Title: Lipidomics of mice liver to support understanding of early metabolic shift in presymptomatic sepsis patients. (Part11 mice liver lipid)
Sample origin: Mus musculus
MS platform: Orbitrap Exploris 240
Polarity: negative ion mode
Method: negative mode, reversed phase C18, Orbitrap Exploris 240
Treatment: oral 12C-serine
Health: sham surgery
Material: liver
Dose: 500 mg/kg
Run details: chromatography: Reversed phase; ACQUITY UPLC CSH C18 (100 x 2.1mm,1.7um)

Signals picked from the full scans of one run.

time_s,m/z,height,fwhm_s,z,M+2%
299,207.837,3.2e5,28,-,-
299,200.859,1.8e5,3,-,-
299,352.853,1.5e5,3,-,-
299,365.884,8.8e4,3,-,-
299,218.817,8.0e4,7,-,-
299,225.798,7.8e4,3,-,-
299,219.892,7.3e4,7,-,-
299,482.811,7.3e4,5,-,-
299,220.814,7.1e4,7,-,-
299,313.968,6.8e4,3,-,-
299,205.840,3.2e5,20,-,-
299,235.926,2.9e5,3,-,-
299,239.949,1.8e5,3,-,-
299,225.897,1.7e5,3,-,-
299,229.921,1.6e5,3,-,-
299,209.834,1.1e5,9,-,-
299,228.846,8.9e4,7,-,-
299,242.898,8.2e4,5,-,-
299,303.939,8.1e4,42,-,-
300,681.422,8.5e4,5,1,-
301,922.559,1.9e5,6,1,20
301,784.492,3.8e5,6,1,15
303,916.531,9.1e4,8,1,-
305,446.376,7.2e4,4,1,-
307,734.476,1.3e5,5,1,-
307,704.026,4.1e5,5,1,94
307,714.054,4.0e5,5,1,60
307,795.517,1.5e5,5,1,19
307,708.021,1.4e5,5,1,24
307,724.083,1.3e5,5,1,35
307,728.106,8.8e4,5,-,-
307,745.112,8.2e4,4,-,-
307,695.995,7.8e4,5,1,66
307,693.997,7.2e4,5,-,-
307,730.104,6.8e4,5,-,-
308,667.135,3.1e5,5,1,39
308,709.182,7.4e4,5,1,47
309,822.529,4.4e5,7,1,-
310,881.518,4.1e5,5,1,24
310,409.311,1.3e5,5,1,-
